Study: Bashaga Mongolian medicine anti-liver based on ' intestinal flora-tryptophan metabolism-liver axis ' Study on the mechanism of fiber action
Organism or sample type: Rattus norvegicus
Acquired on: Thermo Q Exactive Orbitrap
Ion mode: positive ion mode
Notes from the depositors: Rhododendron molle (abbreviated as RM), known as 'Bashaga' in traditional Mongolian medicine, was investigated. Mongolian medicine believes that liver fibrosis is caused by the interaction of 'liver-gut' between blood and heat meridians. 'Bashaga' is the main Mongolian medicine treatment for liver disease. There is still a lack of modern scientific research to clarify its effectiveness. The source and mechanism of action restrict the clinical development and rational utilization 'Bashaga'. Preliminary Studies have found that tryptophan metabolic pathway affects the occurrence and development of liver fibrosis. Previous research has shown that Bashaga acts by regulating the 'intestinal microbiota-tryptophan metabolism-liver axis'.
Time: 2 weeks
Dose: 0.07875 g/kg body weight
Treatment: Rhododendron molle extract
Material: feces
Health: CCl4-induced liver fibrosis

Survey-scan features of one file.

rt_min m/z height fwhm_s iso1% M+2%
7.55 337.2351 2.1e5 20 - -
7.59 496.3398 2.1e6 11 - -
7.59 401.2876 5.1e5 15 - -
7.59 344.3524 4.3e5 11 - -
7.59 314.3417 3.9e5 13 - -
7.59 200.2011 3.1e5 15 - -
7.62 399.3259 1.4e6 20 34 -
7.62 310.6904 8.1e5 13 - -
7.62 200.2276 5.1e5 24 - -
7.62 485.2493 3.6e5 13 - -
7.62 714.3900 2.5e5 11 - -
7.62 208.0395 2.5e5 50 - -
7.62 171.9848 2.3e5 52 - -
7.62 603.3643 1.6e5 33 - -
7.62 171.9930 1.4e5 44 - -
7.66 404.2830 7.0e5 9 - -
7.66 333.2423 6.0e5 7 - -
7.66 347.2204 4.3e5 13 - -
7.66 307.2257 3.9e5 37 - -
7.66 890.4949 3.9e5 15 38 -
7.66 382.3172 2.4e5 15 - -
7.66 112.9788 2.3e5 50 - -
7.66 489.3196 1.6e5 24 - -
7.69 267.1368 1.1e6 9 - -
7.69 421.3466 9.0e5 11 - -
7.69 504.3079 5.1e5 9 - -
7.69 167.1432 4.0e5 11 - -
7.69 153.1275 3.6e5 7 - -
7.69 273.2212 3.4e5 28 - -
7.69 352.2158 3.4e5 9 - -
7.69 601.3121 3.3e5 11 - -
7.69 139.1118 3.2e5 13 - -
7.69 165.0912 3.0e5 13 - -
7.69 370.1890 2.8e5 15 - -
7.69 143.1068 2.5e5 11 - -
7.69 125.0964 1.7e5 13 - -
7.69 174.1490 1.5e5 37 - -
7.73 295.2268 2.4e6 11 23 -
7.73 644.4212 2.2e6 13 34 8
7.73 102.5360 1.1e6 61 - -
7.73 333.2035 1.0e6 11 - -
7.73 123.0406 9.6e5 74 - -
7.73 683.5063 5.3e5 9 34 -
7.73 365.3205 3.4e5 13 - -
7.73 649.3760 3.0e5 11 - -
7.73 313.2373 2.4e5 15 - -
7.73 158.9615 2.1e5 44 - -
7.73 661.4049 1.7e5 48 - -
7.73 104.5074 1.7e5 15 - -
7.73 168.0162 1.5e5 17 - -
7.77 371.2582 8.8e5 7 - -
7.77 443.3160 7.0e5 13 - -
7.77 728.4056 5.9e5 28 - -
7.77 425.3048 5.1e5 15 - -
7.77 746.4885 4.7e5 15 - -
7.77 325.2371 4.5e5 11 - -
7.77 197.1536 4.1e5 17 - -
7.77 384.3340 4.0e5 15 - -
7.77 407.2941 3.4e5 9 - -
7.77 465.2977 2.6e5 9 - -
7.77 459.3111 2.6e5 26 - -
7.77 477.3195 2.3e5 18 - -
7.77 130.1638 1.8e5 39 - -
7.77 733.3602 1.7e5 22 - -
7.77 228.2324 1.7e5 15 - -
7.77 307.2632 1.7e5 15 - -
7.77 437.3261 1.7e5 15 - -
7.77 259.2056 1.5e5 13 - -
7.77 130.1551 1.5e5 31 - -
7.80 658.4003 2.2e6 13 35 -
7.80 257.2111 5.7e5 9 - -
7.80 663.3559 4.7e5 11 - -
7.80 331.1881 4.5e5 11 - -
7.80 487.3761 1.8e5 17 - -
7.84 272.2221 9.5e5 9 - -
7.84 300.2537 6.2e5 11 - -
7.84 291.1954 5.2e5 11 - -
7.84 413.3414 4.9e5 28 - -
7.84 641.4020 3.1e5 13 - -
7.84 593.3291 1.8e5 11 - -
7.84 201.2342 1.5e5 72 - -
7.88 518.3217 1.7e6 9 25 -
7.88 417.3365 9.2e5 11 - -
7.88 385.3466 9.1e5 13 36 -
7.88 389.3049 4.5e5 11 - -
7.88 310.2376 4.2e5 20 - -
7.88 303.2318 4.0e5 24 - -
7.88 283.2454 2.7e5 11 - -
7.88 367.3360 2.6e5 9 - -
7.88 919.9011 2.2e5 11 - -
7.88 296.1453 1.6e5 11 - -
7.88 336.2379 1.5e5 35 - -
7.91 371.3672 1.1e6 102 - -
7.91 349.2348 8.6e5 11 - -
7.91 525.3551 5.6e5 9 - -
7.91 309.2424 4.4e5 11 - -
7.91 481.8232 2.6e5 52 - -
7.91 461.3260 2.4e5 80 - -
7.91 729.4084 2.3e5 24 - -
7.91 483.3077 2.2e5 26 - -
7.91 291.2318 1.8e5 20 - -
7.91 748.4452 1.7e5 39 - -
7.95 443.3522 2.4e6 11 30 -
7.95 443.1830 2.3e6 9 25 -
7.95 465.1649 1.4e6 9 - -
7.95 423.3620 1.1e6 11 - -
7.95 426.3447 7.1e5 11 - -
7.95 367.2243 3.6e5 11 - -
7.95 317.2688 2.4e5 17 - -
7.95 343.2974 2.3e5 22 - -
7.95 442.3763 1.6e5 9 - -
7.99 311.2580 2.1e6 9 19 -
7.99 293.2474 1.1e6 13 21 -
7.99 261.2214 8.3e5 13 - -
7.99 370.2951 7.8e5 7 - -
7.99 483.3449 7.5e5 13 35 -
7.99 473.3251 3.7e5 39 - -
7.99 661.5244 3.2e5 22 - -
7.99 316.1831 2.8e5 18 - -
7.99 166.9908 2.1e5 108 - -
7.99 461.3632 2.1e5 20 - -
7.99 266.9380 1.9e5 50 - -
7.99 764.5506 1.7e5 108 - -
7.99 431.3520 1.5e5 17 - -
7.99 142.9868 1.4e5 26 - -
8.02 358.3678 2.1e6 11 25 -
8.02 383.3309 1.4e6 11 30 -
8.02 468.3688 1.2e6 9 - -
8.02 522.3553 1.1e6 11 - -
8.02 389.2483 5.1e5 93 - -
8.02 310.6903 4.9e5 9 - -
8.02 556.3690 3.7e5 11 - -
8.02 479.3464 2.9e5 46 70 -
8.02 185.0234 1.6e5 24 - -
8.06 401.3415 2.4e6 11 26 -
8.06 431.3119 1.8e6 11 26 -
8.06 455.3519 1.4e6 11 26 -
8.06 454.3891 1.1e6 9 - -
8.06 344.3523 9.0e5 11 - -
8.06 387.2892 8.8e5 9 - -
8.06 467.3153 6.5e5 11 - -
8.06 481.3290 6.0e5 24 32 -
8.06 112.5200 3.7e5 33 - -
8.06 453.2947 3.4e5 13 - -
8.06 414.3064 2.0e5 13 - -
8.06 327.2317 1.8e5 13 - -
8.10 421.3098 7.5e5 7 - -
8.10 485.3256 5.7e5 9 - -
8.10 369.2789 5.0e5 11 - -
8.10 369.3150 3.5e5 17 - -
8.10 214.2165 1.5e5 9 - -
8.13 357.2993 1.7e5 9 - -
8.17 295.2631 1.7e6 9 21 -
8.17 331.2841 4.7e5 9 - -
8.20 554.4204 1.4e6 13 38 -
8.20 144.0656 1.4e6 13 - -
8.20 411.3256 1.3e6 13 30 -
8.20 441.3720 8.5e5 11 - -
8.20 337.2735 6.8e5 11 - -
8.20 339.2893 5.7e5 28 - -
8.20 659.3536 5.5e5 20 - -
8.20 501.3028 4.5e5 11 - -
8.20 321.2422 3.5e5 19 - -
8.20 372.3705 3.1e5 89 - -
8.20 393.3144 3.1e5 13 - -
8.20 543.2913 2.4e5 11 - -
8.20 112.9671 1.8e5 91 - -
8.20 565.2740 1.6e5 9 - -
8.20 108.0233 1.5e5 48 - -
8.20 314.3415 1.5e5 17 - -
8.24 423.3256 2.0e6 11 37 -
8.24 393.2611 1.4e6 13 26 -
8.24 225.2213 9.8e5 9 - -
8.24 255.2318 8.4e5 11 - -
8.24 305.2473 7.3e5 15 - -
8.24 253.2161 6.9e5 11 - -
8.24 493.2929 6.5e5 24 28 -
8.24 235.2054 6.0e5 11 - -
8.24 297.2788 5.7e5 54 - -
8.24 200.2276 5.3e5 65 - -
8.24 327.2680 4.8e5 13 - -
8.24 475.2821 4.5e5 24 - -
8.24 323.2579 3.4e5 17 - -
8.24 473.3079 2.8e5 15 - -
8.24 178.9908 2.5e5 100 - -
8.24 219.1379 2.1e5 19 - -
8.24 403.2827 2.1e5 11 - -
8.24 719.4466 2.0e5 57 - -
8.24 501.8603 2.0e5 46 - -
8.24 247.2419 1.5e5 37 - -
8.28 177.1638 2.3e6 11 15 -
8.28 312.3623 2.3e6 22 23 -
8.28 175.1482 2.2e6 11 15 -
8.28 189.1638 2.2e6 11 14 -
8.28 233.1900 1.9e6 9 - -
8.28 219.1743 1.6e6 11 - -
8.28 221.1900 1.6e6 9 - -
8.28 207.1744 1.5e6 11 - -
8.28 187.1482 1.4e6 11 - -
8.28 391.3356 1.4e6 9 - -
8.28 149.1326 1.3e6 13 - -
8.28 201.1638 1.2e6 11 - -
8.28 245.1900 1.2e6 9 - -
8.28 133.1013 1.2e6 13 - -
8.28 215.1794 1.2e6 11 - -
8.28 237.2213 1.0e6 9 - -
8.28 515.3709 8.4e5 24 26 -
8.28 702.4623 8.3e5 13 39 -
8.28 135.1169 8.1e5 13 - -
8.28 229.1949 7.0e5 11 - -
8.28 247.2055 6.6e5 9 - -
8.28 217.1952 6.5e5 13 - -
8.28 145.1013 6.2e5 11 - -
8.28 405.2997 6.2e5 11 - -
8.28 544.3369 6.0e5 9 - -
8.28 511.3029 5.3e5 26 - -
8.28 347.2578 5.2e5 9 - -
8.28 453.3362 5.1e5 11 - -
8.28 786.4471 4.5e5 22 - -
8.28 485.3610 4.4e5 9 - -
8.28 647.4482 4.2e5 21 - -
8.28 165.1639 4.1e5 11 - -
8.28 131.0856 4.0e5 13 - -
8.28 435.3254 3.6e5 9 - -
8.28 177.1275 3.0e5 9 - -
8.28 217.1588 2.8e5 32 - -
8.28 475.3407 2.7e5 41 - -
8.28 405.3147 2.6e5 35 - -
8.28 315.2683 2.5e5 41 - -
8.28 533.2860 2.4e5 37 - -
8.28 804.5306 2.1e5 11 - -
8.28 191.1066 2.1e5 54 - -
8.28 504.3378 2.0e5 61 - -
8.28 389.2682 1.7e5 13 - -
8.28 547.3603 1.6e5 17 - -
8.28 228.2322 1.6e5 17 - -
8.31 407.3306 2.1e6 13 33 -
8.31 221.1536 1.9e6 9 - -
8.31 415.3030 1.8e6 9 - -
8.31 302.6929 1.7e6 9 37 -
8.31 716.4418 1.4e6 13 45 -
8.31 161.1325 1.4e6 13 - -
8.31 203.1795 1.3e6 11 - -
8.31 359.2943 1.2e6 9 - -
8.31 147.1168 1.2e6 11 - -
8.31 231.1743 1.1e6 11 - -
8.31 163.1482 9.4e5 13 - -
8.31 343.2631 9.3e5 6 - -
8.31 121.1014 8.3e5 11 - -
8.31 173.1326 8.0e5 11 - -
8.31 191.1794 7.8e5 11 - -
8.31 109.1016 7.8e5 13 - -
8.31 204.1383 7.4e5 9 - -
8.31 337.2371 7.3e5 6 - -
8.31 487.3400 7.1e5 9 - -
8.31 119.0858 6.6e5 11 - -
8.31 159.1169 6.4e5 13 - -
8.31 259.2056 6.4e5 11 - -
8.31 123.1171 6.0e5 24 - -
8.31 515.3342 5.3e5 11 - -
8.31 247.1692 5.0e5 11 - -
8.31 377.3202 4.8e5 11 - -
8.31 464.2895 4.2e5 13 - -
8.31 205.1951 3.9e5 15 - -
8.31 407.3153 3.5e5 17 - -
8.31 261.1849 3.4e5 11 - -
8.31 465.3573 3.2e5 21 - -
8.31 721.3965 3.0e5 13 - -
8.31 203.1431 2.9e5 19 - -
8.31 329.2475 2.9e5 30 - -
8.31 389.7500 2.9e5 95 - -
8.31 383.2944 2.8e5 17 - -
8.31 273.2211 2.8e5 24 - -
8.31 505.3502 2.7e5 13 - -
8.31 105.0703 2.6e5 24 - -
8.31 514.3579 2.0e5 19 - -
8.31 207.1380 1.9e5 24 - -
8.35 179.1431 1.4e6 21 - -
8.35 480.3448 1.1e6 9 27 -
8.35 608.4305 1.1e6 9 - -
8.35 466.3683 8.8e5 9 - -
8.35 360.3106 7.6e5 9 - -
8.35 345.7056 5.4e5 24 - -
8.35 552.4020 4.4e5 15 - -
8.35 267.2318 3.2e5 24 - -
8.35 291.2317 2.7e5 11 - -
8.35 679.4743 2.3e5 26 - -
8.35 195.9937 2.1e5 113 - -
8.35 301.2163 1.6e5 19 - -
8.38 482.3608 7.0e5 9 - -
8.38 429.3364 6.1e5 21 - -
8.38 265.1797 3.1e5 17 - -
8.38 427.2667 2.2e5 48 - -
8.42 377.2688 6.5e5 9 - -
8.42 484.3843 6.4e5 9 - -
8.42 251.2370 2.2e5 17 - -
8.42 522.4515 1.7e5 13 - -
8.42 429.2993 1.6e5 61 - -
8.46 441.2997 2.1e6 11 35 -
8.46 372.3834 1.7e6 11 26 -
8.46 440.3584 7.0e5 9 - -
8.46 471.3457 5.7e5 11 34 -
8.46 396.3324 5.2e5 11 - -
8.46 431.3521 2.7e5 22 - -
8.46 375.2510 2.2e5 15 - -
8.46 607.4553 2.1e5 15 - -
8.46 124.0395 1.5e5 17 - -
8.49 341.2839 1.0e6 11 - -
8.49 197.1537 8.5e5 11 - -
8.49 312.2531 6.5e5 19 - -
8.49 181.1588 5.6e5 21 - -
8.49 198.6248 5.5e5 9 - -
8.49 335.2791 5.0e5 9 - -
8.49 463.2821 4.9e5 9 - -
8.49 291.2528 4.7e5 6 - -
8.49 630.4418 4.0e5 9 - -
8.49 112.5199 3.8e5 30 - -
8.49 413.2664 3.8e5 13 - -
8.49 313.2362 3.3e5 24 - -
8.49 374.2764 2.5e5 45 - -
8.49 459.3104 2.5e5 11 - -
8.49 263.2008 2.4e5 17 - -
8.49 200.2245 2.4e5 50 - -
8.49 430.3400 1.9e5 11 - -
8.49 327.2318 1.7e5 17 - -
8.53 272.2583 1.6e6 11 - -
8.53 635.4553 1.3e6 9 - -
8.53 210.1328 1.3e6 9 - -
8.53 378.2316 1.1e6 11 - -
8.53 396.2042 1.1e6 11 22 40
8.53 469.3302 9.7e5 11 28 -
8.53 165.1275 7.7e5 11 - -
8.53 211.1693 7.1e5 11 - -
8.53 353.1771 6.4e5 9 - -
8.53 185.1538 6.2e5 11 - -
8.53 167.1431 6.1e5 11 - -
8.53 151.1119 5.9e5 21 - -
8.53 225.1850 5.8e5 13 - -
8.53 221.2263 5.8e5 11 - -
8.53 199.1694 5.3e5 21 - -
8.53 183.1381 5.2e5 11 - -
8.53 343.2217 4.9e5 11 - -
8.53 169.1224 4.7e5 11 - -
8.53 125.1328 4.6e5 11 - -
8.53 394.2036 4.6e5 11 - -
8.53 179.1796 4.5e5 9 - -
8.53 153.1275 3.9e5 11 - -
8.53 189.6194 3.9e5 9 - -
8.53 394.1809 3.7e5 9 - -
8.53 171.1380 3.7e5 19 - -
8.53 157.1224 2.8e5 24 - -
8.53 137.0962 2.8e5 26 - -
8.53 502.3589 2.7e5 61 - -
8.53 125.0963 2.2e5 39 - -
8.53 739.3746 2.2e5 24 - -
8.53 151.1482 2.1e5 17 - -
8.53 143.1068 2.1e5 24 - -
8.53 438.3441 1.7e5 11 - -
8.56 423.3620 1.5e6 11 - -
8.56 322.2739 1.5e6 9 - -
8.56 717.3952 8.2e5 22 38 -
8.56 586.4152 5.7e5 9 - -
8.56 314.2873 5.4e5 15 - -
8.56 429.3736 4.2e5 60 - -
8.56 155.1067 2.6e5 30 - -
8.56 645.4297 1.7e5 13 - -
8.56 400.3292 1.5e5 9 - -
8.56 302.3050 1.5e5 20 - -
8.56 385.3096 1.4e5 17 - -
8.60 469.2928 1.6e6 24 - -
8.60 316.1831 5.2e5 26 - -
8.60 286.2377 4.3e5 9 - -
8.60 384.3834 3.0e5 9 - -
8.60 453.3569 2.9e5 26 - -
8.60 461.3627 2.2e5 15 - -
8.60 443.3164 2.1e5 13 - -
8.64 391.3204 1.3e6 9 - -
8.64 542.3894 8.9e5 9 - -
8.64 501.3561 8.1e5 28 - -
8.64 265.2525 4.4e5 11 - -
8.64 203.1065 3.7e5 7 - -
8.64 283.2631 3.1e5 13 - -
8.64 309.2422 3.1e5 48 - -
8.64 375.2894 2.8e5 17 - -
8.64 333.2788 2.8e5 24 - -
8.64 163.0754 2.4e5 15 - -
8.64 491.2743 2.0e5 17 - -
8.67 484.3423 1.2e6 9 - -
8.67 499.3765 6.0e5 35 39 -
8.67 225.0909 5.4e5 7 - -
8.67 247.2419 2.6e5 11 - -
8.71 405.2998 2.4e6 9 - -
8.71 453.3186 1.2e6 11 - -
8.71 498.3636 1.2e6 11 - -
8.71 371.2947 1.1e6 9 - -
8.71 510.3554 8.2e5 7 - -
8.71 373.2729 7.6e5 48 - -
8.71 631.3581 4.0e5 41 34 -
8.71 209.0960 3.9e5 15 - -
8.71 456.4045 3.8e5 11 - -
